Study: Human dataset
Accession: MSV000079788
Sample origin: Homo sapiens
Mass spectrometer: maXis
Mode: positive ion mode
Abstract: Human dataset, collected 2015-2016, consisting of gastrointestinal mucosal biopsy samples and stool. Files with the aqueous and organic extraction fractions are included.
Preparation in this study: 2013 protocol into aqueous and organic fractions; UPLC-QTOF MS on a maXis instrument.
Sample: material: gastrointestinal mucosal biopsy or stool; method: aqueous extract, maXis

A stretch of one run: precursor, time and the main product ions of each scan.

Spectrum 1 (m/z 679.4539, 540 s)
          mz           RA
     679.457          999
     622.026          142
     544.543           48
     526.517           52
     434.291           50
     426.090           48
     419.224           63
     271.288           49
     241.019           52
     188.097           55
     177.118           70
     133.085           69
     104.104           61
     102.062           48

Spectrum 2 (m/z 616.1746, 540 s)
          mz           RA
     616.175          999
     614.186          110
     558.169          238
     557.161          689
     555.157           94
     494.755           90
     439.729           96
     349.179          107
     331.044          109
     329.160          138
     256.926          107
     202.091          109
     144.085          130
     117.934          107

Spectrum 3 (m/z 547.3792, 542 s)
          mz           RA
     547.378          999
     502.263           27
     486.272           54
     485.265           28
     459.239           25
     441.221           20
     339.283           36
     294.870           20
     289.976           20
     276.056           20
     195.005           20
     184.072          101
     177.112           20
     104.106           35

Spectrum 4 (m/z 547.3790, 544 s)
          mz           RA
     547.379          999
     545.329           37
     504.287           42
     486.270           42
     485.259           90
     459.219           53
     441.208           46
     339.286           38
     253.081           33
     184.073          160
     146.980           50
     133.086           38
     113.049           33
     104.104           32

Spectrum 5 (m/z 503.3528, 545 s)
          mz           RA
     503.353          999
     460.257           77
     459.243           54
     443.247           37
     365.302           42
     298.920           35
     240.098           57
     208.050           35
     184.069           59
     181.030           40
     167.044           41
     166.059           50
     145.024           42
     125.000           36

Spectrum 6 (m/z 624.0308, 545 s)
          mz           RA
     624.030           30
     622.029          999
     558.015           45
     541.008           19
     540.006          135
     477.988           48
     475.993           23
     457.982           13
     455.984           29
     415.972           20
     413.973           18
     393.968           25
     353.953           12
     331.955           17

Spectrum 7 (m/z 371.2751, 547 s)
          mz           RA
     371.274          999
     352.006           71
     296.938           81
     295.988           71
     293.941           68
     289.874           70
     289.021           77
     288.991           72
     276.866           64
     265.981           63
     254.930           72
     244.907           63
     228.971           65
     117.082           73

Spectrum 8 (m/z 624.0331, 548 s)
          mz           RA
     624.029           33
     622.029          999
     558.015           38
     541.012           16
     540.006          145
     477.987           54
     475.993           31
     455.987           38
     415.972           27
     413.976           26
     393.970           41
     351.957           19
     333.949           10
     331.953           15

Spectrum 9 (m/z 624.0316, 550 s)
          mz           RA
     624.031           25
     622.028          999
     558.014           51
     541.009           16
     540.003          144
     478.993           13
     477.988           57
     475.993           30
     455.985           25
     415.970           23
     413.975           23
     393.970           39
     351.961           13
     333.946           13

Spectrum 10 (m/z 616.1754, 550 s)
          mz           RA
     616.173          999
     558.171          217
     557.166          645
     505.318           80
     385.839           81
     379.408           84
     317.658           79
     284.139           88
     264.984           79
     236.888           79
     203.070           88
     166.093           84
     146.095           79
     131.073           77

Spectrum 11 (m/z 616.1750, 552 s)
          mz           RA
     616.174          999
     571.260           86
     561.046           84
     558.155          160
     557.159          340
     341.304          167
     304.117           81
     273.884           92
     269.139           90
     231.957           81
     219.104           80
     177.114           87
     152.060           95
     144.076          128

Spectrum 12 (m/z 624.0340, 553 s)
          mz           RA
     624.034           28
     622.028          999
     558.014           62
     540.005          134
     477.989           59
     475.994           39
     455.987           24
     415.971           21
     413.975           20
     393.969           45
     353.955           16
     351.957           16
     331.954           18
     289.942           18

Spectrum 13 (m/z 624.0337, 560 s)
          mz           RA
     624.034           20
     622.029          999
     558.016           55
     541.005           18
     540.007          144
     477.988           53
     475.993           40
     455.985           37
     415.969           22
     413.975           22
     393.970           35
     331.952           24
     329.956           13
     269.935           16

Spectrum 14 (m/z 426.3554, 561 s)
          mz           RA
     426.354          999
     367.285          112
     324.327          130
     313.268           81
     297.196           81
     269.173          114
     265.254          140
     243.939           84
     209.065           85
     181.163          150
     144.114          117
     144.099          146
     107.081           85
     103.032           86

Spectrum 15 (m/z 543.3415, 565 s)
          mz           RA
     507.360           94
     506.361          214
     506.299           96
     495.227           97
     488.275          171
     487.275          999
     485.265          242
     341.300          124
     315.173          102
     192.960          102
     185.072          105
     184.075          133
     146.980          249
     104.108          272

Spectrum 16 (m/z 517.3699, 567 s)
          mz           RA
     517.368          999
     506.061           22
     482.274           24
     433.653           27
     398.322           23
     372.677           24
     342.659           23
     321.094           23
     286.102           25
     276.095           23
     218.101           22
     214.000           27
     207.072           23
     187.113           22

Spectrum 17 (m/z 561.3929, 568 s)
          mz           RA
     561.392          999
     559.675           75
     459.721           69
     437.866           70
     378.211           79
     342.100           78
     317.665           68
     306.991           73
     284.143           73
     177.110           69
     161.044           70
     144.075           73
     129.049           75
     125.005           75

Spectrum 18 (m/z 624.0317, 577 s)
          mz           RA
     624.028           30
     622.028          999
     558.014           40
     541.008           22
     540.006          114
     477.988           54
     475.990           25
     455.984           26
     415.968           17
     413.974           26
     393.968           21
     351.957           17
     331.952           14
     291.937           10

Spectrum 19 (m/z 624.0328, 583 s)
          mz           RA
     624.031           22
     622.028          999
     558.015           41
     541.009           16
     540.004          143
     477.990           67
     475.992           22
     457.982           14
     455.986           24
     415.971           19
     413.974           20
     393.970           37
     331.953           14
     289.942           13

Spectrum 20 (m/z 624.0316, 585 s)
          mz           RA
     624.033           37
     622.029          999
     558.013           63
     541.008           18
     540.005          152
     477.987           74
     475.991           36
     457.979           16
     455.987           36
     415.973           33
     413.977           19
     393.970           40
     351.962           17
     289.942           15

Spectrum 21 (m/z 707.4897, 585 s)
          mz           RA
     707.490          999
     683.623           69
     522.389           76
     514.179           67
     464.148           75
     453.915           71
     406.146           73
     205.769           72
     178.086           65
     175.087           69
     174.066           66
     168.100           75
     161.049           65
     129.105          119

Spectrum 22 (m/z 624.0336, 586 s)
          mz           RA
     624.030           24
     622.029          999
     558.015           43
     541.005           15
     540.005          123
     477.990           57
     475.991           37
     455.988           28
     415.974           18
     413.974           25
     393.968           26
     351.958           12
     331.951           20
     289.942           14

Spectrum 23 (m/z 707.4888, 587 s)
          mz           RA
     707.490          999
     580.291           47
     501.139           50
     498.874           43
     355.183           51
     257.156           45
     217.085           45
     209.084           44
     186.833           43
     184.074           61
     177.111           43
     139.031           42
     124.046           44
     120.083           65

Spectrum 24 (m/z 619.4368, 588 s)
          mz           RA
     619.436          999
     558.015          424
     541.006          125
     540.005          991
     477.988          499
     475.990          254
     457.980          110
     455.987          297
     415.973          185
     413.975          145
     393.969          271
     352.942           84
     331.952          205
     287.950           90

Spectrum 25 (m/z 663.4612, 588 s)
          mz           RA
     663.465          999
     622.033          214
     602.024           41
     558.011           31
     542.303           55
     536.962           31
     430.455           32
     426.086           32
     368.172           34
     363.141           30
     302.755           32
     166.086           34
     144.074           50
     141.101           44

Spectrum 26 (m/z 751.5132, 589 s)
          mz           RA
     751.516          999
     592.212           90
     585.586           85
     579.399           89
     538.319           83
     461.241           83
     397.136           83
     330.129           84
     324.404           84
     309.270          144
     184.068          105
     168.103           91
     155.124           89
     111.119           88

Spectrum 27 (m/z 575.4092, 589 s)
          mz           RA
     575.410          999
     505.027           14
     471.254           13
     434.006           13
     281.996           14
     249.117           13
     242.812           13
     231.143           14
     218.098           14
     200.011           15
     152.056           14
     146.095           13
     124.076           13
     102.064           14

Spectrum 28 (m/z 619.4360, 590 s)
          mz           RA
     619.436          826
     558.017          440
     541.006          128
     540.005          999
     477.988          440
     475.993          225
     455.983          180
     415.977          125
     413.975          139
     393.970          223
     353.955           74
     351.959          122
     331.955          118
     289.943           75

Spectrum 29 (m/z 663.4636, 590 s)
          mz           RA
     663.463          999
     623.042           29
     622.026          159
     549.808           24
     522.998           26
     431.976           29
     389.711           28
     361.671           26
     283.258           36
     254.142           24
     177.112           46
     159.879           24
     144.080           26
     111.094           24

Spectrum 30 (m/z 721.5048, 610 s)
          mz           RA
     721.506          999
     705.678           71
     602.021           67
     547.226           60
     525.171           64
     522.911           62
     470.010           70
     312.296           86
     285.133          107
     239.065           64
     188.101           70
     178.112           60
     177.107           61
     119.957           62

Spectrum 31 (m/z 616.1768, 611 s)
          mz           RA
     616.170          999
     558.010          165
     557.161          503
     555.188          186
     461.700          165
     438.391          162
     400.024          169
     381.193          169
     362.937          160
     301.143          169
     254.133          188
     215.075          186
     203.111          200
     196.104          217

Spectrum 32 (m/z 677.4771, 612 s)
          mz           RA
     677.479          999
     573.027           48
     552.275           45
     546.538           45
     544.557           43
     477.683           54
     450.238           46
     440.381           42
     437.042           43
     267.151           43
     185.825           50
     177.118           63
     166.090           59
     146.088           45

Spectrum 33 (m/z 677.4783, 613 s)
          mz           RA
     677.479          999
     663.357           33
     559.982           37
     507.279           35
     483.227           38
     454.110           37
     374.897           33
     356.171           34
     282.100           33
     184.071           93
     177.113           38
     168.129           34
     124.081           62
      89.111           42

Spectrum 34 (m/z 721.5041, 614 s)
          mz           RA
     721.503          999
     638.337           51
     610.317           63
     508.284           59
     471.984           56
     339.202           53
     184.070          169
     169.098           50
     163.977           50
     136.071           54
     133.086           61
     121.102           54
     110.070           53
     104.109           75

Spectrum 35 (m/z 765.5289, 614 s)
          mz           RA
     765.527          999
     601.465           71
     579.333           71
     560.929           88
     516.185           73
     509.290           77
     337.379           73
     321.179           77
     298.992           72
     185.077           73
     184.074          110
     161.115           70
     129.107           82
     112.089           76

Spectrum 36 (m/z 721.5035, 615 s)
          mz           RA
     721.504          999
     719.545           38
     588.267           37
     551.990           43
     513.561           39
     495.222           36
     452.373           40
     325.208           41
     307.881           37
     295.116           39
     276.142           35
     184.073           61
     171.141           38
     144.077           53

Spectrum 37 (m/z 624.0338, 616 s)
          mz           RA
     624.035           32
     622.029          999
     558.017           42
     541.007           20
     540.005          136
     477.989           54
     475.993           31
     455.988           25
     415.971           21
     413.975           24
     393.968           42
     351.958           20
     331.953           21
     289.943           14

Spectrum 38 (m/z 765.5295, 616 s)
          mz           RA
     765.530          999
     714.386           86
     617.076           83
     604.177           85
     539.373           86
     527.514           89
     389.232           90
     324.218          118
     205.073           92
     184.082          100
     162.053           89
     144.070           85
     129.108           81
     117.058           84

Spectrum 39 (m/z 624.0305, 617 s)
          mz           RA
     624.036           29
     622.029          999
     558.016           48
     541.008           17
     540.006          116
     477.988           49
     475.993           37
     455.986           28
     415.971           23
     413.975           17
     393.971           31
     351.959           13
     331.953           21
     329.961           13

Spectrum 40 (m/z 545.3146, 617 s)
          mz           RA
     545.311          999
     542.307          176
     505.330          166
     447.288          234
     389.250          326
     371.426          171
     361.354          183
     341.309          166
     323.839          162
     281.913          162
     234.112          212
     221.145          186
     188.097          164
     183.084          171

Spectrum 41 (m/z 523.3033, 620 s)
          mz           RA
     523.304          999
     520.764          100
     520.284          206
     444.085          107
     341.303          371
     340.287          132
     327.206          268
     227.116           93
     218.098           93
     202.943           90
     184.072          367
     177.110          125
     133.088          125
     125.003           92

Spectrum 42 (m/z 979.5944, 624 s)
          mz           RA
     979.595          999
     967.497           58
     941.892           64
     874.961           58
     836.400           58
     772.957           63
     739.769           61
     735.752           70
     554.040           60
     421.073           61
     390.210           67
     372.193           58
     231.034           60
     155.074           86

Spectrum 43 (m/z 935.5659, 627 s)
          mz           RA
     935.568          999
     933.617           21
     932.596           17
     863.004           15
     623.277           16
     610.976           16
     603.194           16
     507.831           17
     445.176           18
     341.302           18
     324.236           19
     286.139           15
     254.162           15
     159.090           16

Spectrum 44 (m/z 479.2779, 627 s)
          mz           RA
     479.277          999
     477.290          122
     476.775          315
     476.271          224
     284.175          120
     283.171          216
     239.146          140
     233.072          220
     195.122          117
     177.114          244
     133.085          479
     126.062          162
     111.115          148
      91.053          132

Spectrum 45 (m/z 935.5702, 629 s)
          mz           RA
     935.567          999
     932.630           38
     932.578           43
     865.497           39
     805.004           37
     736.735           36
     689.662           34
     611.281           39
     440.193           37
     356.227           34
     330.223           36
     314.936           34
     213.090           49
     152.114           35

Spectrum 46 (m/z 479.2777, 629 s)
          mz           RA
     479.277          590
     476.265          268
     430.241          135
     386.782          139
     357.761          160
     345.206          166
     283.174          594
     239.147          185
     205.866          139
     186.194          143
     186.118          143
     178.126          131
     161.021          137
     133.086          999

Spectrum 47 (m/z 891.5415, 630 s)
          mz           RA
     891.541          999
     889.539            9
     889.133            6
     888.596            9
     887.596           10
     866.105            6
     785.362            6
     661.927            6
     538.430            6
     515.267            7
     497.564            6
     238.134            7
     195.074            9
     159.090           10

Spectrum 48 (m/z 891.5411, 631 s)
          mz           RA
     891.543          999
     889.540           10
     871.461           10
     628.559           12
     490.244           10
     421.216           11
     308.188           10
     221.136           10
     211.110           10
     178.131           11
     174.114           10
     137.067           13
     129.108           10
     110.069           10

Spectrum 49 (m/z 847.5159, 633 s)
          mz           RA
     847.517          999
     843.575            7
     181.113            6
     120.082            5
     105.066            7

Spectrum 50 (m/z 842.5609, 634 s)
          mz           RA
     842.563          999
     367.261          476
     323.234          111
     277.214          278
     255.138          148
     237.128          172
     220.178          153
     219.172          248
     219.122          127
     211.110          133
     177.111          266
     175.094          188
     133.085          200
     105.071          118

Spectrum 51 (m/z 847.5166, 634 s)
          mz           RA
     847.515          999
     845.578            8
     844.569            7
     843.547           11
     525.295            5
     368.272            6
     299.157            5
     184.069            6
     159.090            6
     129.102            6

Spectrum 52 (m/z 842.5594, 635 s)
          mz           RA
     842.556          999
     389.240          123
     367.263          255
     277.219          144
     259.203          156
     255.137          154
     233.186          129
     219.174          285
     209.094          230
     177.113          245
     175.100          131
     133.085          463
     131.070          167
     105.069          201

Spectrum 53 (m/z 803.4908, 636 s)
          mz           RA
     803.491          999
     801.589            7
     801.417            7
     621.946            6
     513.994            6
     509.243            6
     485.215            6
     441.246            6
     377.383            6
     219.117            6
     203.091            6
     184.074            6
     110.075            8
     109.067            6

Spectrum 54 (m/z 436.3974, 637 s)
          mz           RA
     413.143          127
     332.818          112
     330.043          119
     280.948          134
     271.159          123
     260.942          112
     239.146          187
     216.043          132
     195.123          283
     178.080          118
     169.028          999
     133.090          410
     113.001          560
     111.041          130

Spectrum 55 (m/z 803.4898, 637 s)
          mz           RA
     803.699            7
     803.490          999

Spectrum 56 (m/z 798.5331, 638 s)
          mz           RA
     798.534          999
     367.261          202
     255.135          220
     237.127          101
     233.191          131
     219.173          181
     211.110          202
     177.113          248
     175.100          117
     133.086          510
     133.065          125
     131.071          102
     117.069           93
     105.069          104

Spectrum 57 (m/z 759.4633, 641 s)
          mz           RA
     759.464          999
     757.499            5
     756.503           11
     755.521            8
     622.591            6
     577.520            7
     478.993            5
     277.214            8
     227.104            7
     214.118            7
     185.076           10
     184.073          116
     183.092            7
     135.047            6

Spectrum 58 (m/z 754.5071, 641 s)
          mz           RA
     754.504          999
     367.264          391
     299.165          177
     255.136          483
     237.125          175
     233.191          215
     219.174          238
     211.112          193
     184.074          183
     177.113          284
     175.093          168
     133.086          385
     117.071          219
     105.070          256

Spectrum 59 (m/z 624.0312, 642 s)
          mz           RA
     624.029           32
     622.028          999
     558.015           48
     541.005           29
     540.004          129
     477.987           64
     475.990           32
     457.983           13
     455.984           28
     415.972           19
     413.978           21
     393.970           24
     351.959           13
     331.953           17

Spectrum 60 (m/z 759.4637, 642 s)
          mz           RA
     759.464          999
     756.510            5
     184.073           39

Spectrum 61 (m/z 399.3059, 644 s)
          mz           RA
     399.307          999
     395.972          122
     393.978          118
     373.964          155
     323.738           97
     243.935          119
     226.879           95
     167.998          133
     131.979          149
     126.959          102
     119.955          196
     117.960          116
     115.964          381
      98.963          131

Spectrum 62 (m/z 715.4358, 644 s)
          mz           RA
     715.438          999
     564.404           41
     511.876           41
     485.773           44
     461.143           41
     399.340           46
     331.175           41
     271.712           48
     227.104           42
     221.145           40
     190.123           45
     184.075           53
     172.118           51
     120.078           44

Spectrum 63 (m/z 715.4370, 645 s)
          mz           RA
     715.437          999
     711.500            5
     271.155            6
     213.110            6

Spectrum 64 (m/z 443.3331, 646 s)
          mz           RA
     443.330          999
     360.245           94
     357.226           99
     351.208           97
     341.235           99
     335.674           99
     329.872          110
     266.170           99
     213.023           88
     184.882           90
     160.008           97
     157.013           93
     122.968          101
      98.958           97

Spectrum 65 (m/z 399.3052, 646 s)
          mz           RA
     399.305          999
     393.974          120
     353.949          115
     339.222          188
     269.936          194
     250.038          122
     245.932          152
     178.982          119
     173.107          120
     164.976          120
     159.971          331
     133.970          131
     117.961          143
     115.962          481

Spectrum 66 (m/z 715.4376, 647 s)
          mz           RA
     715.438          999
     271.151            5

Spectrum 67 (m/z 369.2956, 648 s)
          mz           RA
     369.294          999
     367.195          234
     329.233           65
     299.984           66
     271.112           62
     247.929           59
     191.038           66
     169.095           59
     165.016           60
     151.004           81
     150.057           77
     139.005           98
     136.925           58
     119.017          135

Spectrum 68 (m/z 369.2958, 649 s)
          mz           RA
     369.297          999
     367.201          310
     335.988           54
     267.796           60
     253.100           55
     247.067           71
     246.885           60
     243.079           52
     187.007           52
     153.034           53
     152.015           51
     149.137           51
     131.086           51
     126.971           62

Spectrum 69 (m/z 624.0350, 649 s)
          mz           RA
     624.034           28
     622.030          999
     558.018           43
     541.003           19
     540.005          138
     477.988           53
     475.992           30
     455.988           36
     415.975           19
     413.976           25
     393.969           40
     351.961           13
     331.952           22
     289.941           14

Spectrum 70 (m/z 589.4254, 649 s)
          mz           RA
     589.427          999
     536.709           83
     494.271           72
     471.064           76
     313.095           76
     263.130           77
     249.076           80
     240.955           73
     239.955           76
     166.135           91
     151.081           73
     146.088           74
     144.067          101
     102.072           79

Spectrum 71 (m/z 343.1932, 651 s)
          mz           RA
     343.192          999
     337.202           93
     319.202           92
     287.236           87
     263.230           75
     223.067          131
     211.068           82
     194.054           84
     193.051           69
     185.128           78
     183.036           96
     181.022           78
     163.021          100
     119.015           85

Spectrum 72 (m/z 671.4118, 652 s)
          mz           RA
     671.411          999
     600.324            5
     559.313            5
     421.228            8
     368.195            6
     367.189           20
     343.192            5
     333.169            8
     214.121            5

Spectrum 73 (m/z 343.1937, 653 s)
          mz           RA
     343.190          999
     341.189          127
     339.204          148
     338.206          144
     337.205          325
     321.227          142
     320.192          131
     319.193          402
     303.223          220
     260.083          113
     193.055          141
     175.016          127
     174.984          183
     165.016          118

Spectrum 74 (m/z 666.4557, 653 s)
          mz           RA
     666.450          458
     623.033          162
     622.027          999
     540.011          142
     367.261          180
     361.166          118
     359.171          169
     327.207          113
     237.129          175
     219.174          333
     211.109          188
     177.111          242
     133.085          523
     119.050          111

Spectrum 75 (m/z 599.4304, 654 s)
          mz           RA
     563.387           67
     562.360           63
     505.336          125
     448.293           84
     389.247          101
     355.215          119
     343.194           78
     342.303           74
     338.207          333
     337.203          869
     331.209           62
     320.195          134
     319.194          999
     303.215           72

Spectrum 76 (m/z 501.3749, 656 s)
          mz           RA
     501.375          999
     493.245           46
     440.193           46
     414.138           46
     394.183           42
     344.197           57
     331.189           43
     330.795           40
     310.211           42
     295.982           40
     263.065           42
     202.111           51
     198.938           48
     169.028           47

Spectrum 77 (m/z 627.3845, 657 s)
          mz           RA
     627.385          999
     625.023           12
     624.034           26
     361.208           10
     349.214           23
     345.199            8
     344.194           25
     343.194           21
     337.200           10
     327.225            8
     289.145           12
     245.106            8
     199.087           10
     183.098            9

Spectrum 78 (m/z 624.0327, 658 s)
          mz           RA
     624.032           29
     622.028          999
     558.016           49
     541.006           24
     540.005          139
     477.987           62
     475.992           44
     455.987           31
     415.970           27
     413.977           31
     393.970           34
     343.194           32
     331.952           20
     289.943           15

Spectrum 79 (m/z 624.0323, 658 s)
          mz           RA
     624.036           18
     622.028          999
     558.017           47
     541.008           19
     540.006          130
     477.986           64
     475.992           42
     455.987           27
     415.970           26
     413.975           18
     393.971           43
     351.959           20
     343.192           32
     331.953           24

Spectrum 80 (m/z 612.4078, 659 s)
          mz           RA
     612.411          999
     563.382           91
     557.146          110
     553.033           90
     515.791           87
     444.479           82
     343.190           89
     334.159          203
     275.131           82
     251.071          125
     193.100           98
     161.046           86
     133.086           98
     120.053           97

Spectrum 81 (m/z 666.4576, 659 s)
          mz           RA
     666.464          111
     625.833           69
     624.029           92
     623.018          166
     622.029          999
     539.995           92
     511.515           55
     367.259           55
     255.132           57
     237.127           54
     219.173           55
     177.104           64
     175.092           57
     107.052           76

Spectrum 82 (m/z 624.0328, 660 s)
          mz           RA
     624.032           33
     622.029          999
     558.016           55
     541.007           28
     540.004          154
     477.988           54
     475.991           41
     455.987           26
     415.972           22
     413.976           29
     395.966           16
     393.970           36
     343.193           14
     331.953           19

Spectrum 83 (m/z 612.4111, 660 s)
          mz           RA
     612.409          999
     504.674          112
     447.301          150
     390.426          112
     370.652          112
     334.159          207
     325.693          126
     311.246          112
     221.133          117
     206.864          119
     194.103          123
     166.088          108
     157.106          119
     120.079          115

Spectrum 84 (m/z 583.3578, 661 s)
          mz           RA
     583.359          999
     497.146           21
     459.836           20
     334.162           25
     326.652           20
     324.136           23
     288.163           20
     265.107           19
     245.106           35
     175.089           21
     174.072           23
     161.132           21
     155.077           20
     126.069           20

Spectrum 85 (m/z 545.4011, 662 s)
          mz           RA
     545.401          999
     426.752          122
     406.904           69
     392.352           81
     386.915           68
     270.067           71
     232.122           67
     217.261           74
     217.106           68
     184.071           65
     176.990           66
     167.005           69
     136.060           70
     123.059           77

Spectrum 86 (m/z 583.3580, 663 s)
          mz           RA
     583.359          999
     566.282           20
     564.469           24
     558.012           49
     511.524           22
     475.998           24
     422.691           19
     412.690           19
     364.265           19
     270.997           19
     188.097           19
     185.077           20
     155.094           19
     133.088           28

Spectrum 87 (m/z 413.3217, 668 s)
          mz           RA
     413.323          999
     339.212           51
     327.214           50
     319.194           63
     311.773           57
     282.113           60
     276.959           58
     273.809           68
     241.883           53
     210.916           48
     159.130           50
     151.075           72
     121.102           60
     103.056           53

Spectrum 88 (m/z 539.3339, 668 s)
          mz           RA
     539.334          999
     519.808           47
     488.008           50
     469.842           45
     461.130           42
     445.273           42
     444.433           42
     389.259           46
     357.254           44
     335.025           43
     282.289           55
     210.111           45
     189.013           43
     156.996           44

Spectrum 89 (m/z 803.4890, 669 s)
          mz           RA
     803.486          999
     677.662          123
     657.062          136
     591.157          121
     578.863          111
     557.611          106
     557.272          115
     369.206          115
     303.143          104
     276.863          125
     262.011          113
     215.102          104
     178.118          147
     138.139          116

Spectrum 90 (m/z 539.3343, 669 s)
          mz           RA
     539.330          999
     504.344           76
     497.271          128
     415.059           81
     337.196           84
     330.010           68
     321.069           67
     307.085           67
     304.826           77
     295.198           74
     293.178           68
     220.929           65
     176.999           68
     131.058           77

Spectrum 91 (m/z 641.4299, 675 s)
          mz           RA
     641.430          999
     639.447           72
     591.375           61
     504.142           55
     449.516           49
     447.293           52
     347.171           52
     346.217           62
     343.191           58
     224.842           59
     203.117           55
     181.078           52
     176.147           48
     115.071           48
